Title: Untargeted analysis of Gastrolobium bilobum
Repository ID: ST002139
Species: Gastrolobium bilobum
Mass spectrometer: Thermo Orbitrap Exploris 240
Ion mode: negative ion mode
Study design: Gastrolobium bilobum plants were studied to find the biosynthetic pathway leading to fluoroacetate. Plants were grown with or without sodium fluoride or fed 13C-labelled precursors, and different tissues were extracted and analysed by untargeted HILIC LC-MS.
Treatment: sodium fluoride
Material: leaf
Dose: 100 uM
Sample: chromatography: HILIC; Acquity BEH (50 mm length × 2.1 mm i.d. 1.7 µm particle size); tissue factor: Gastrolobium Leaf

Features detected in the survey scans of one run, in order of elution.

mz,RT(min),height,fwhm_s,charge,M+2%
87.009,1.84,1.1e5,10,-,-
219.078,1.84,9.1e4,1,-,-
267.109,1.84,8.7e4,1,-,-
258.075,1.84,8.6e4,2,-,-
291.057,1.84,8.6e4,1,-,-
401.109,1.84,6.8e4,1,-,-
423.091,1.84,1.2e5,1,-,-
431.098,1.84,9.0e4,1,-,-
367.076,1.84,6.9e4,1,-,-
166.994,1.84,5.7e4,4,-,-
259.059,1.84,1.3e5,1,-,-
269.088,1.84,2.9e5,1,1,-
393.081,1.84,1.1e5,1,-,-
358.099,1.84,9.9e4,1,-,-
102.949,1.84,5.3e4,4,-,-
218.963,1.85,5.8e5,8,-,-
325.093,1.85,3.9e5,1,1,-
341.109,1.85,2.9e5,1,-,-
329.088,1.85,2.1e5,1,1,-
375.094,1.85,1.6e5,1,-,-
331.080,1.85,1.4e5,1,-,-
409.097,1.85,1.2e5,1,-,-
88.004,1.85,5.4e4,9,-,-
146.966,1.85,2.2e5,2,-,-
295.103,1.85,1.1e5,1,-,-
112.999,1.85,7.6e4,7,-,-
461.068,1.85,6.7e4,1,-,-
397.075,1.85,6.4e4,1,-,-
273.891,1.85,7.8e4,2,-,-
232.764,1.85,7.5e4,1,-,-
207.066,1.85,6.1e4,1,-,-
371.098,1.85,6.1e4,3,-,-
181.072,1.85,5.7e4,2,-,-
84.991,1.85,5.1e4,7,-,-
226.801,1.85,9.6e4,4,-,-
286.951,1.85,8.6e4,3,-,-
316.875,1.85,8.0e4,3,-,-
546.840,1.85,6.4e4,3,-,-
112.980,1.85,6.1e4,1,-,-
100.905,1.85,5.2e4,3,-,-
396.892,1.85,5.2e4,4,-,-
400.909,1.86,1.8e5,5,-,-
478.852,1.86,7.5e4,4,-,-
315.072,1.86,5.5e5,1,-,-
332.922,1.86,2.6e5,5,-,-
383.060,1.86,1.1e5,1,-,-
384.862,1.86,8.3e4,4,-,-
194.989,1.86,8.2e4,8,-,-
328.904,1.86,6.2e4,2,-,-
374.907,1.86,5.0e4,4,-,-
155.874,1.86,2.0e5,6,-,-
224.803,1.86,1.4e5,5,-,-
157.872,1.86,1.4e5,6,-,-
232.925,1.86,8.2e4,4,-,-
125.900,1.86,5.1e4,7,-,-
258.916,1.86,3.5e5,8,-,-
197.963,1.86,1.7e5,3,-,-
234.762,1.86,5.1e4,2,-,-
162.068,1.87,5.3e5,1,-,-
230.056,1.87,1.4e5,1,-,-
182.985,1.87,1.4e5,1,-,-
396.033,1.87,1.2e5,1,-,-
327.130,1.87,1.2e5,2,-,-
126.905,1.87,1.0e5,5,-,-
227.060,1.87,7.3e4,3,-,-
285.909,1.87,7.1e4,7,-,-
247.046,1.87,6.2e4,1,-,-
208.062,1.87,5.4e4,1,-,-
160.062,1.87,1.4e5,1,-,-
238.932,1.87,1.1e5,5,-,-
210.884,1.87,6.9e4,4,-,-
464.020,1.87,5.7e4,1,-,-
395.893,1.87,5.6e4,4,-,-
298.043,1.87,5.6e4,1,-,-
385.114,1.87,6.0e4,1,-,-
98.972,1.88,2.5e5,9,-,-
343.046,1.88,1.0e5,3,-,-
293.049,1.88,5.9e5,3,1,-
93.008,1.88,5.3e5,1,-,-
190.842,1.88,9.0e4,9,-,-
256.958,1.88,7.2e4,1,-,-
182.978,1.88,6.8e4,2,-,-
100.905,1.88,6.4e4,2,-,-
193.039,1.88,5.7e4,1,-,-
157.062,1.88,3.0e5,1,-,-
254.960,1.88,1.1e5,1,-,-
109.041,1.88,8.1e4,1,-,-
112.980,1.88,7.3e4,2,-,-
217.030,1.89,3.8e5,5,1,-
462.878,1.89,1.8e5,4,-,-
367.907,1.89,1.0e5,4,-,-
326.903,1.89,4.0e5,5,-,-
344.979,1.89,1.6e5,9,-,-
123.902,1.89,1.1e5,6,-,-
306.919,1.89,1.0e5,4,-,-
262.976,1.89,5.6e4,9,-,-
242.944,1.89,5.5e4,4,-,-
75.009,1.89,2.3e5,13,-,-
318.980,1.89,2.2e5,9,-,-
191.056,1.89,1.8e5,2,-,-
226.065,1.89,1.1e5,1,-,-
57.976,1.89,9.5e4,8,-,-
394.891,1.89,5.1e5,4,-,-
146.939,1.89,2.6e5,11,-,-
242.052,1.89,2.3e5,4,-,-
82.972,1.89,1.6e5,5,-,-
143.035,1.89,1.6e5,2,-,-
168.989,1.89,1.3e5,7,-,-
99.009,1.89,1.1e5,1,-,-
144.992,1.89,9.9e4,2,-,-
237.025,1.89,9.7e4,1,-,-
367.065,1.89,8.3e4,1,-,-
203.056,1.89,8.3e4,1,-,-
142.897,1.89,8.3e4,2,-,-
145.051,1.89,6.6e4,2,-,-
188.888,1.89,5.9e4,3,-,-
118.993,1.89,5.5e5,9,-,-
119.035,1.89,3.2e5,2,-,-
299.077,1.89,3.2e5,1,1,-
68.996,1.89,3.0e5,2,-,-
161.046,1.89,2.8e5,2,-,-
98.907,1.89,2.4e5,2,-,-
299.919,1.89,2.2e5,3,-,-
219.015,1.89,2.0e5,5,-,-
191.020,1.89,1.9e5,1,-,-
71.014,1.89,1.7e5,2,-,-
129.019,1.89,1.6e5,1,-,-
59.014,1.89,1.4e5,1,-,-
491.141,1.89,1.4e5,1,-,-
149.046,1.89,1.2e5,1,-,-
131.035,1.89,1.0e5,2,-,-
294.982,1.89,6.2e4,9,-,-
144.894,1.89,5.4e4,1,-,-
142.999,1.89,5.3e4,2,-,-
160.062,1.90,5.0e5,1,-,-
129.976,1.90,3.6e5,4,-,-
131.071,1.90,2.9e5,1,-,-
212.979,1.90,2.6e5,8,-,-
133.051,1.90,2.4e5,1,-,-
101.024,1.90,1.8e5,2,-,-
193.072,1.90,1.4e5,1,-,-
190.888,1.90,1.0e5,1,-,-
187.889,1.90,8.5e4,2,-,-
307.065,1.90,8.5e4,1,-,-
188.056,1.90,8.1e4,1,-,-
283.103,1.90,7.6e4,1,-,-
530.866,1.90,7.4e4,4,-,-
100.905,1.90,6.6e4,1,-,-
117.019,1.90,5.9e4,3,-,-
220.083,1.90,2.7e5,1,-,-
244.985,1.90,1.7e5,10,-,-
375.029,1.90,1.3e5,1,-,-
245.078,1.90,1.3e5,1,-,-
307.041,1.90,9.8e4,1,-,-
443.016,1.90,8.6e4,1,-,-
208.028,1.90,8.2e4,1,-,-
184.890,1.90,6.4e4,2,-,-
248.054,1.90,1.7e5,1,-,-
222.098,1.90,1.6e5,1,-,-
316.042,1.90,1.3e5,1,-,-
313.114,1.90,1.1e5,2,-,-
268.104,1.90,8.9e4,1,-,-
384.029,1.90,7.7e4,1,-,-
452.017,1.90,7.0e4,1,-,-
227.054,1.90,6.9e4,2,-,-
222.090,1.90,6.7e4,1,-,-
157.012,1.90,6.1e4,2,-,-
230.970,1.90,1.6e5,1,-,-
468.897,1.90,1.3e5,4,-,-
201.124,1.90,9.5e4,1,-,-
84.991,1.90,7.5e4,2,-,-
604.872,1.90,5.4e4,2,-,-
195.051,1.90,5.3e4,2,-,-
235.926,1.91,3.5e5,13,-,-
249.964,1.91,1.2e5,3,-,-
234.832,1.91,1.2e5,21,-,-
536.884,1.91,7.9e4,4,-,-
346.126,1.91,8.7e4,1,-,-
91.011,1.91,8.2e4,5,-,-
758.866,1.91,2.2e5,1,-,-
826.853,1.91,1.7e5,1,-,-
453.926,1.91,9.4e4,2,-,-
759.368,1.91,6.7e4,1,-,-
50.325,1.91,5.3e4,3,-,-
454.926,1.91,5.0e4,1,-,-
656.885,1.91,5.0e5,1,1,-
690.879,1.91,3.6e5,1,-,-
792.860,1.91,2.2e5,1,-,-
66.010,1.91,9.5e4,1,-,-
860.847,1.91,8.3e4,1,-,-
894.841,1.91,7.0e4,1,-,-
657.387,1.91,6.0e4,1,2,-
698.865,1.91,5.9e4,1,-,-
623.392,1.91,5.2e4,1,-,-
588.898,1.92,6.1e5,2,1,-
93.008,1.92,5.1e5,7,-,-
724.872,1.92,3.6e5,1,1,-
622.891,1.92,1.8e5,1,-,-
691.380,1.92,6.7e4,1,-,-
91.024,1.92,5.7e4,5,-,-
